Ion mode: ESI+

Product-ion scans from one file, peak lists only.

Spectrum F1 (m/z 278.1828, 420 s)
(208.0986, 203) (227.0939, 63) (247.1052, 81) (249.0997, 63) (257.0873, 71) (270.1160, 139) (278.1828, 999)

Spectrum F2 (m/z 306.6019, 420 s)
(208.0986, 39) (245.0858, 42) (277.1795, 999) (278.1828, 192) (288.1082, 126) (303.1952, 42)

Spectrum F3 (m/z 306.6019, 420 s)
(79.0216, 999) (134.9783, 82) (152.9892, 99) (212.9924, 54) (256.0868, 48) (265.0918, 97) (286.0878, 172)

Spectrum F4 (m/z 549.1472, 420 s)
(450.0418, 86) (451.0474, 65) (468.0499, 186) (508.1200, 245) (526.1304, 999) (549.1461, 59)

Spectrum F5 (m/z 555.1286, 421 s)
(555.1296, 999)

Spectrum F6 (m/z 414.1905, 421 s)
(413.1838, 111) (414.1913, 999)

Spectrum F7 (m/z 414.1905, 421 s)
(176.9895, 999) (255.0035, 729)

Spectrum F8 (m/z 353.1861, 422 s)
(353.1861, 999)

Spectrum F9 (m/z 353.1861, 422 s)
(353.1856, 999) (353.2300, 854)

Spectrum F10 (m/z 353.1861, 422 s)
(92.0285, 371) (353.1882, 999)

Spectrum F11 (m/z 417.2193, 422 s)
(353.1861, 840) (354.1889, 227) (373.7021, 789) (374.2034, 362) (392.1956, 486) (395.6970, 999) (396.1987, 532) (417.2202, 672)

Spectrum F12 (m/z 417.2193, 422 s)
(108.0809, 990) (335.1689, 890) (417.2172, 999)

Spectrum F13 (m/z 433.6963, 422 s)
(373.7021, 755) (374.2034, 346) (395.6970, 956) (396.1987, 509) (396.7090, 616) (397.2105, 300) (415.2035, 999) (416.2090, 331) (417.7235, 247) (431.1982, 258) (433.6963, 980)

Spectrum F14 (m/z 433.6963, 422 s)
(92.0256, 999) (255.0030, 909)

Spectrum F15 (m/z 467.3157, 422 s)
(373.7021, 588) (374.2034, 270) (392.1956, 362) (395.6970, 744) (396.1987, 396) (396.7090, 480) (397.2105, 234) (415.2035, 778) (416.2090, 258) (431.1982, 201) (433.6963, 763) (434.7008, 266) (453.6988, 289) (467.3156, 999)

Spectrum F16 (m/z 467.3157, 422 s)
(467.3152, 999)

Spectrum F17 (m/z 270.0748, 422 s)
(233.0877, 161) (241.0737, 267) (242.0741, 60) (242.0926, 157) (252.0828, 131) (258.0461, 78) (261.0881, 77) (262.0871, 82) (263.0891, 45) (270.0748, 999)

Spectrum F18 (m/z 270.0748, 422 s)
(79.0214, 999) (83.0492, 267) (92.0291, 241) (175.0268, 258) (199.0523, 253) (235.0298, 329)

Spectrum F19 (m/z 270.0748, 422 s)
(79.0216, 999) (116.0050, 349) (175.0274, 352) (235.0302, 436)

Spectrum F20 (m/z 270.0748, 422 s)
(79.0214, 999) (217.1590, 486)

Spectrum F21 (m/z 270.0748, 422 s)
(79.0212, 999)

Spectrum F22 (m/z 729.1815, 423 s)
(567.1290, 999) (729.1755, 262)

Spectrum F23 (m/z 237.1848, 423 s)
(183.1379, 622) (237.1852, 999)

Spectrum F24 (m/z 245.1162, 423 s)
(241.0737, 213) (242.0741, 48) (242.0926, 125) (245.1162, 999)

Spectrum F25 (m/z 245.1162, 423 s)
(84.9598, 625) (102.9700, 110) (162.9729, 287) (171.1160, 41) (173.0952, 42) (180.9834, 999) (181.1006, 33) (185.0049, 53) (189.0539, 53) (198.9940, 177) (199.1107, 159) (203.9993, 58) (227.1056, 93) (245.1159, 120)

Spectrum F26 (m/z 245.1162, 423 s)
(79.0214, 47) (84.9598, 828) (102.9700, 115) (120.9801, 31) (162.9729, 268) (173.0957, 32) (180.9834, 999) (185.0047, 54) (189.0542, 47) (198.9938, 177) (199.1109, 112) (204.0001, 46) (227.1056, 78) (245.1156, 96)

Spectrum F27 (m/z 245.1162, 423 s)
(84.9600, 707) (102.9702, 106) (162.9733, 227) (180.9839, 999) (185.0056, 56) (189.0541, 38) (198.9944, 194) (203.9996, 73)

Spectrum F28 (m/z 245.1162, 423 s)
(84.9600, 873) (102.9702, 127) (120.9803, 47) (162.9733, 285) (180.9839, 999) (184.9773, 32) (185.0055, 67) (189.0541, 57) (198.9946, 174) (199.1115, 54) (203.9998, 59) (245.1163, 46)

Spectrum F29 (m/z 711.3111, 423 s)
(270.0748, 190) (272.0943, 229) (345.1685, 999) (346.1717, 219) (362.1947, 329) (363.1980, 75) (367.1501, 844) (368.1533, 178) (390.2258, 312) (391.2292, 82) (408.1765, 248) (423.1818, 97) (507.1342, 82) (711.3110, 347)

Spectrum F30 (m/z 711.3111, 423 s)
(367.1501, 999)

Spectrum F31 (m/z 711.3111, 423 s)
(367.1498, 999)

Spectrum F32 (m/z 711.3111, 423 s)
(92.0295, 184) (367.1501, 999)

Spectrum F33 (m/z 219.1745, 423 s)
(219.1745, 999)

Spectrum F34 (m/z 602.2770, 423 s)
(580.2822, 64) (602.2770, 999)

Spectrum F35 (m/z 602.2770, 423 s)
(95.0858, 733) (109.1010, 999) (249.0278, 888) (291.0386, 719) (321.0490, 619) (381.0847, 805) (435.0805, 480)

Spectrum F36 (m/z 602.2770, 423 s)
(95.0857, 801) (107.0853, 643) (109.1008, 735) (249.0276, 999) (291.0369, 575) (321.0490, 782) (435.0789, 645)

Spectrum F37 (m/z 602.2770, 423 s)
(92.0278, 999)

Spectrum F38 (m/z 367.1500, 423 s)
(367.1501, 999) (367.1981, 29)

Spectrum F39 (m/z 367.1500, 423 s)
(367.1500, 999)

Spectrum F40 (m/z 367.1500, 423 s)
(92.0289, 589) (367.1525, 999)

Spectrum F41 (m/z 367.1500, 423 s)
(367.1523, 999)

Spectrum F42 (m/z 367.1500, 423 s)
(367.1494, 999)

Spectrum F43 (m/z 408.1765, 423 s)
(367.1500, 999)

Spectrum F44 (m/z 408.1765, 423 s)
(367.1500, 999)

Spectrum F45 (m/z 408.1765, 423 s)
(367.1502, 999)

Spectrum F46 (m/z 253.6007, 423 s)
(231.1381, 276) (233.0877, 602) (241.0737, 999) (242.0741, 225) (242.0926, 589) (252.0828, 489)

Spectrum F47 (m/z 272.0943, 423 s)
(233.0877, 128) (241.0737, 213) (242.0741, 48) (242.0926, 125) (245.1162, 999) (246.1196, 162) (252.0828, 104) (261.0881, 61) (262.0871, 65) (263.0891, 36) (270.0748, 797) (272.0943, 961)

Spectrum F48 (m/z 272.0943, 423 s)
(55.0548, 139) (56.9653, 201) (79.0214, 999) (83.0492, 497) (134.9776, 134) (152.9890, 136) (157.0165, 167) (175.0271, 651) (190.0471, 169) (193.0377, 295) (199.1109, 177) (235.0301, 783) (249.0788, 208) (253.0409, 147)

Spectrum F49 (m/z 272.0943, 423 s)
(79.0216, 999) (92.0252, 433) (101.0034, 460) (175.0282, 572) (202.0161, 683) (235.0309, 409)

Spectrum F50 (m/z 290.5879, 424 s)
(233.0877, 134) (241.0737, 221) (242.0741, 50) (242.0926, 130) (252.0828, 108) (261.0881, 64) (262.0871, 68) (270.0748, 829) (271.0737, 104) (272.0943, 999) (273.0949, 44) (274.1138, 90) (278.0611, 79) (280.0805, 57)

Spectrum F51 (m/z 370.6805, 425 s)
(331.6733, 293) (332.1747, 118) (333.6938, 988) (334.6977, 95) (341.6803, 312) (342.6807, 208) (350.1671, 305) (351.1668, 50) (352.1869, 999) (352.6885, 391) (353.1885, 125) (360.1729, 222) (361.1747, 50) (370.6805, 547)

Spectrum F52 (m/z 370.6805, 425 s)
(79.0219, 211) (232.1485, 289) (232.9284, 386) (250.9375, 416) (320.1647, 446) (320.6672, 207) (329.1697, 321) (350.1675, 999) (350.6683, 661)

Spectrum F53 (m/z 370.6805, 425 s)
(56.9654, 267) (232.1472, 265) (232.9279, 522) (250.9379, 679) (310.9429, 244) (320.1656, 684) (329.1710, 250) (350.1670, 999)

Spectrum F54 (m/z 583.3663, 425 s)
(331.6733, 52) (333.6938, 174) (341.6803, 55) (342.6807, 37) (350.1671, 54) (352.1869, 176) (352.6885, 69) (360.1729, 39) (370.6805, 96) (451.3214, 113) (505.3532, 999) (506.3568, 341) (507.3593, 57) (583.3663, 122)

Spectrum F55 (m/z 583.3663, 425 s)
(92.0271, 859) (187.1479, 491) (405.3167, 561) (451.3215, 999)

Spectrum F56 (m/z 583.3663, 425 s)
(92.0304, 620) (451.3192, 999)

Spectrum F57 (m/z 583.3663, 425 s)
(451.3179, 999)

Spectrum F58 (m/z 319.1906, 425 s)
(309.2049, 62) (313.2005, 191) (315.1957, 143) (319.1906, 999)

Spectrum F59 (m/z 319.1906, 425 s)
(79.0214, 59) (84.9600, 513) (102.9703, 75) (162.9732, 363) (180.9838, 999) (198.9943, 175) (203.9998, 53) (205.1230, 39) (217.1221, 113) (240.9870, 447) (255.1737, 65) (273.1842, 217) (301.1802, 80) (319.1892, 126)

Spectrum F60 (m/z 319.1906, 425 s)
(61.0112, 38) (79.0217, 75) (84.9600, 436) (102.9705, 58) (162.9734, 339) (180.9839, 999) (198.9945, 187) (204.0008, 53) (217.1222, 132) (240.9871, 350) (255.1745, 68) (273.1844, 218) (301.1800, 57) (319.1898, 116)

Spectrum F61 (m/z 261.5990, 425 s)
(261.5991, 999)

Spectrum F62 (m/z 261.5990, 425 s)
(79.0215, 154) (83.0859, 180) (92.0257, 139) (134.9559, 301) (150.9509, 286) (152.9662, 206) (168.9618, 150) (178.9454, 585) (192.9622, 132) (193.9688, 108) (196.9562, 999) (197.9744, 444) (215.9850, 190) (237.9590, 109)

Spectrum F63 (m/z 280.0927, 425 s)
(261.5991, 858) (263.5955, 74) (268.5848, 184) (269.5831, 233) (270.5852, 171) (280.0927, 999)

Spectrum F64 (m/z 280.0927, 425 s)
(55.0549, 503) (79.0215, 745) (83.0858, 712) (152.9893, 313) (257.0760, 999)

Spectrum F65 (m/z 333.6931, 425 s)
(331.6733, 297) (332.1747, 120) (333.6938, 999)

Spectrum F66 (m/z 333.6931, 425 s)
(56.9655, 352) (92.0267, 190) (214.1365, 143) (223.1422, 307) (232.1474, 340) (250.9393, 205) (263.1479, 109) (310.6765, 999) (311.1794, 452) (322.1846, 204) (322.6856, 125)

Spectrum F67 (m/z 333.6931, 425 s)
(56.9657, 451) (92.0290, 381) (98.9844, 836) (223.1427, 363) (232.1485, 689) (232.9280, 577) (250.9386, 972) (310.6771, 999) (311.1802, 439) (322.6864, 417)

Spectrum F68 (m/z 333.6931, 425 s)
(56.9654, 283) (223.1423, 263) (232.1477, 500) (232.9281, 490) (250.9379, 533) (310.6759, 999) (311.1779, 349)

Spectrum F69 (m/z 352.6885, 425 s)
(56.9654, 170) (79.0215, 374) (134.9783, 146) (223.1424, 159) (232.1475, 263) (241.1533, 136) (273.9260, 213) (311.1581, 148) (320.1656, 999) (320.6669, 633) (329.1682, 403) (329.6722, 330) (331.6740, 189)

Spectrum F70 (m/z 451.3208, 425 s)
(451.3199, 999)

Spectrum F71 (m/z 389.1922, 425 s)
(253.1791, 692) (254.1817, 88) (265.1234, 138) (279.1582, 999) (280.1613, 166) (281.0958, 350) (283.1155, 619) (285.1120, 70) (305.2467, 155) (367.2103, 737) (368.2141, 117) (384.2367, 451) (385.2397, 79) (389.1922, 739)

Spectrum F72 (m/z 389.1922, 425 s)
(92.0274, 999) (389.1935, 642)

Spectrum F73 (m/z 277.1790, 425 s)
(137.0601, 999)

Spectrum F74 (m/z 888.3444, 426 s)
(397.7178, 318) (416.2106, 566) (416.7122, 266) (418.2312, 351) (434.7043, 483) (436.7255, 165) (453.1990, 178) (469.3314, 999) (470.3345, 338) (487.3419, 743) (488.3449, 275) (633.4000, 598) (634.4028, 216) (888.3444, 172)

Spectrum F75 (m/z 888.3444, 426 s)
(150.9516, 747) (168.9629, 719) (178.9464, 720) (196.9576, 956) (256.9615, 999) (720.3358, 735)

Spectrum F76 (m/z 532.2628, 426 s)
(325.1128, 163) (407.3672, 999) (408.3705, 319) (425.3776, 997) (426.3810, 314) (443.3883, 387) (444.3915, 133) (493.2562, 274) (494.2591, 62) (513.7693, 306) (521.7557, 125) (522.2568, 66) (522.7563, 97) (532.2628, 670)

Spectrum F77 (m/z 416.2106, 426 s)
(375.7219, 74) (376.2240, 37) (392.1952, 49) (394.2158, 129) (395.2696, 103) (395.6971, 83) (397.7178, 560) (398.7201, 60) (405.7036, 44) (405.7060, 27) (406.7030, 48) (407.7029, 32) (412.7094, 91) (416.2106, 999)

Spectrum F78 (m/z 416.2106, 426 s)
(79.0216, 257) (95.0857, 157) (98.9756, 269) (116.9860, 145) (176.9892, 801) (194.9998, 999) (213.0106, 127) (237.0099, 527) (241.1955, 132) (281.0361, 159) (287.2006, 197)

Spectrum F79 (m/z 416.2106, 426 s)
(79.0216, 250) (98.9756, 407) (176.9893, 900) (195.0000, 999) (237.0097, 518)

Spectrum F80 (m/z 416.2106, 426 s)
(98.9754, 477) (176.9890, 941) (194.9996, 999) (237.0102, 470)

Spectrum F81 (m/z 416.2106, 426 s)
(92.0265, 999)

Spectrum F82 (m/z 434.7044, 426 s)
(79.0218, 455) (95.0861, 174) (98.9756, 153) (176.9896, 716) (195.0002, 686) (206.9994, 159) (255.0036, 999) (281.0365, 213) (287.2008, 145) (392.1970, 197)

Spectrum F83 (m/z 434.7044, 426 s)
(92.0302, 469) (176.9894, 425) (195.0004, 545) (255.0018, 999)

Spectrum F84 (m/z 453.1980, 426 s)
(394.2158, 129) (395.2696, 103) (397.7178, 560) (412.7094, 91) (416.2106, 999) (416.7122, 469) (418.2312, 620) (419.2334, 96) (423.3256, 146) (427.2169, 97) (434.7043, 853) (435.7052, 206) (436.7255, 290) (453.1990, 313)

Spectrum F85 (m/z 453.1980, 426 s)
(85.0289, 257) (176.9899, 480) (195.0007, 497) (255.0035, 999)

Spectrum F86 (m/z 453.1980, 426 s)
(255.0045, 999)

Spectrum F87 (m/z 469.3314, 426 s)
(119.0851, 291) (469.3295, 999)

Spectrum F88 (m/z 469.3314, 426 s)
(469.3283, 999)

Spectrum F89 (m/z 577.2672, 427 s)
(577.2673, 999)

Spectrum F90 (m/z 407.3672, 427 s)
(407.3672, 999)

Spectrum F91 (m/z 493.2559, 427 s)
(95.0858, 306) (109.1014, 419) (123.1170, 282) (237.0281, 333) (261.0290, 289) (279.0386, 999) (321.0489, 925) (403.2215, 401) (403.7239, 260)
